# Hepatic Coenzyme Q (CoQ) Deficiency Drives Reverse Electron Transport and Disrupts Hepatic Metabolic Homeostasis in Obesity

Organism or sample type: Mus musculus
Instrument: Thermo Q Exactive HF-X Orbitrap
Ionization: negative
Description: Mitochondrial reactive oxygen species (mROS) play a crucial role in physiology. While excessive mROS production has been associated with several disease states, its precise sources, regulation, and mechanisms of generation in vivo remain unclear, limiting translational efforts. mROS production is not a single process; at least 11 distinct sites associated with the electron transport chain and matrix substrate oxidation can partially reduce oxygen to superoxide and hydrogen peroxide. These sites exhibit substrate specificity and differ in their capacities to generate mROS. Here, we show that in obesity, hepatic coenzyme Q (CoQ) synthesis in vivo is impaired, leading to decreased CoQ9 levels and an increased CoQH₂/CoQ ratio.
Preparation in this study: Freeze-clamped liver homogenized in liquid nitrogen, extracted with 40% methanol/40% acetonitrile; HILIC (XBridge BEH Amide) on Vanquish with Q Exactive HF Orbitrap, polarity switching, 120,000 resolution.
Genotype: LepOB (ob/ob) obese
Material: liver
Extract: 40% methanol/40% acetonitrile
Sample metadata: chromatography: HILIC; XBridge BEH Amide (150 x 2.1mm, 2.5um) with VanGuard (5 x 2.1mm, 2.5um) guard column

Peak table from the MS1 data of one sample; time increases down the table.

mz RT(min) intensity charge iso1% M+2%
209.030 5.51 1.9e4 - - -
136.991 5.51 1.6e4 - - -
220.996 5.53 2.0e5 1 7 -
156.997 5.53 1.9e5 - - -
125.024 5.53 1.9e5 - - -
129.019 5.53 1.7e5 - - -
153.017 5.53 1.7e5 - - -
276.955 5.53 1.6e5 - - -
72.993 5.53 1.5e5 - - -
147.030 5.53 1.4e5 - - -
261.059 5.53 1.3e5 - - -
149.945 5.53 1.2e5 - - -
83.014 5.53 1.2e5 - - -
99.009 5.53 1.1e5 - - -
115.040 5.53 9.8e4 - - -
269.088 5.53 9.5e4 - - -
337.045 5.53 9.5e4 - - -
419.048 5.53 8.4e4 - - -
103.040 5.53 8.2e4 - - -
201.038 5.53 7.4e4 - - -
116.918 5.53 7.1e4 - - -
105.955 5.53 6.8e4 - - -
140.987 5.53 6.3e4 - - -
300.010 5.53 6.2e4 - - -
299.098 5.53 6.0e4 - - -
128.035 5.53 4.8e4 - - -
277.024 5.53 4.6e4 - - -
221.012 5.53 4.1e4 - - -
171.028 5.53 4.0e4 - - -
225.062 5.53 4.0e4 - - -
117.019 5.53 3.6e4 - - -
173.009 5.53 3.5e4 - - -
495.035 5.53 3.4e4 - - -
177.041 5.53 3.0e4 - - -
203.835 5.53 2.9e4 - - -
128.918 5.53 2.8e4 - - -
224.023 5.53 2.8e4 - - -
141.078 5.53 2.7e4 - - -
139.915 5.53 2.2e4 - - -
173.082 5.53 2.1e4 - - -
314.971 5.53 2.1e4 - - -
205.053 5.53 2.1e4 - - -
224.993 5.53 1.9e4 - - -
219.176 5.53 1.9e4 - - -
353.073 5.53 1.8e4 - - -
383.065 5.55 1.7e5 - - -
165.041 5.55 1.5e5 - - -
179.012 5.55 9.1e4 - - -
315.093 5.55 7.3e4 - - -
501.051 5.55 6.0e4 - - -
547.169 5.55 5.9e4 - - -
112.986 5.55 5.3e4 - - -
187.098 5.55 5.2e4 - - -
239.023 5.55 4.9e4 - - -
424.031 5.55 3.9e4 - - -
441.030 5.55 3.2e4 - - -
178.925 5.55 3.0e4 - - -
311.006 5.55 2.9e4 - - -
441.123 5.55 2.9e4 - - -
253.057 5.55 2.5e4 - - -
107.035 5.55 2.4e4 - - -
81.035 5.55 2.0e4 - - -
187.061 5.55 1.9e4 - - -
96.017 5.55 1.7e4 - - -
101.043 5.55 1.6e4 - - -
160.908 5.57 1.3e5 - - -
221.067 5.57 9.0e4 - - -
311.110 5.57 7.3e4 - - -
145.051 5.57 7.2e4 - - -
500.657 5.57 5.9e4 - - -
411.123 5.57 4.6e4 - - -
235.020 5.57 3.8e4 - - -
157.087 5.57 3.0e4 - - -
425.066 5.57 2.2e4 - - -
180.942 5.57 1.9e4 - - -
118.966 5.57 1.8e4 - - -
137.987 5.57 1.6e4 - - -
234.762 5.59 1.7e5 - - -
131.046 5.59 3.9e4 - - -
163.025 5.59 2.3e4 - - -
305.023 5.62 1.9e5 1 11 -
345.016 5.62 5.9e4 - - -
294.120 5.62 4.1e4 - - -
261.979 5.62 2.7e4 - - -
278.981 5.62 1.7e4 - - -
228.205 5.62 1.6e4 - - -
374.992 5.64 1.4e5 - - -
235.974 5.64 1.3e5 - - -
463.012 5.64 7.4e4 - - -
387.026 5.64 5.3e4 - - -
241.968 5.64 3.8e4 - - -
272.045 5.64 3.5e4 - - -
140.956 5.64 2.7e4 - - -
354.049 5.64 2.4e4 - - -
226.801 5.64 2.3e4 - - -
173.009 5.64 2.2e4 - - -
416.981 5.64 2.1e4 - - -
96.009 5.64 1.7e4 - - -
196.059 5.66 1.2e5 - - -
173.958 5.66 5.9e4 1 22 -
173.057 5.66 4.9e4 - - -
226.997 5.66 3.5e4 - - -
158.939 5.68 7.1e4 - - -
234.921 5.68 2.3e4 - - -
154.948 5.71 1.9e5 - - -
228.081 5.71 1.0e5 - - -
98.007 5.71 6.9e4 - - -
114.936 5.71 5.7e4 - - -
127.897 5.73 1.3e5 - - -
181.010 5.73 1.2e5 - - -
76.970 5.73 1.1e5 - - -
78.966 5.73 6.4e4 - - -
141.047 5.73 6.2e4 - - -
140.987 5.73 4.8e4 - - -
232.925 5.73 4.7e4 - - -
208.935 5.73 3.9e4 - - -
95.980 5.73 3.3e4 - - -
134.895 5.73 3.0e4 - - -
146.966 5.73 2.9e4 - - -
177.949 5.73 2.2e4 - - -
155.947 5.73 1.9e4 - - -
115.004 5.73 1.9e4 - - -
214.833 5.73 1.6e4 - - -
256.996 5.75 1.5e5 - - -
155.874 5.75 1.3e5 - - -
246.981 5.75 1.3e5 1 8 -
174.954 5.75 1.2e5 - - -
338.999 5.75 1.2e5 1 10 -
204.971 5.75 1.0e5 - - -
117.929 5.75 8.9e4 - - -
328.984 5.75 7.8e4 - - -
195.906 5.75 7.8e4 - - -
196.994 5.75 7.7e4 - - -
236.953 5.75 7.2e4 - - -
158.993 5.75 7.2e4 - - -
196.902 5.75 6.6e4 - - -
404.971 5.75 6.4e4 - - -
421.002 5.75 6.3e4 - - -
99.972 5.75 6.1e4 - - -
232.979 5.75 6.0e4 - - -
236.916 5.75 5.5e4 - - -
176.984 5.75 5.3e4 - - -
332.982 5.75 4.4e4 - - -
486.974 5.75 4.2e4 - - -
272.883 5.75 3.9e4 - - -
422.998 5.75 3.7e4 - - -
238.912 5.75 3.5e4 - - -
240.964 5.75 3.5e4 - - -
280.957 5.75 3.5e4 - - -
410.988 5.75 3.2e4 - - -
414.985 5.75 2.9e4 - - -
444.963 5.75 2.5e4 - - -
498.983 5.75 2.4e4 - - -
212.835 5.75 2.4e4 - - -
100.968 5.75 2.2e4 - - -
283.029 5.75 2.1e4 - - -
188.939 5.75 2.0e4 - - -
428.932 5.75 1.9e4 - - -
118.927 5.75 1.9e4 - - -
274.879 5.75 1.9e4 - - -
375.996 5.75 1.8e4 - - -
496.988 5.75 1.8e4 - - -
545.015 5.75 1.8e4 - - -
276.875 5.75 1.7e4 - - -
228.932 5.75 1.7e4 - - -
90.971 5.75 1.6e4 - - -
568.977 5.75 1.6e4 - - -
322.967 5.78 5.9e4 - - -
286.974 5.78 5.9e4 - - -
263.013 5.78 5.5e4 - - -
270.943 5.78 5.1e4 - - -
456.995 5.78 4.8e4 - - -
362.960 5.78 3.9e4 - - -
254.961 5.78 3.1e4 - - -
368.977 5.78 2.8e4 - - -
192.912 5.78 2.5e4 - - -
162.960 5.78 2.4e4 - - -
346.929 5.78 2.3e4 - - -
118.970 5.78 2.1e4 - - -
247.843 5.80 1.9e5 - - -
225.796 5.80 1.9e5 1 11 -
245.845 5.80 1.7e5 - - -
180.924 5.80 8.6e4 - - -
269.889 5.80 6.0e4 - - -
249.841 5.80 5.5e4 - - -
178.816 5.80 5.3e4 - - -
271.888 5.80 5.2e4 - - -
176.817 5.80 4.9e4 - - -
100.969 5.80 3.6e4 - - -
182.922 5.80 3.5e4 - - -
100.986 5.80 2.5e4 - - -
116.918 5.80 2.3e4 - - -
159.869 5.80 2.0e4 - - -
143.991 5.80 1.8e4 - - -
112.923 5.83 1.6e5 - - -
142.996 5.83 6.4e4 - - -
262.955 5.83 5.5e4 - - -
158.909 5.83 3.7e4 - - -
220.945 5.83 3.7e4 - - -
114.902 5.83 3.1e4 - - -
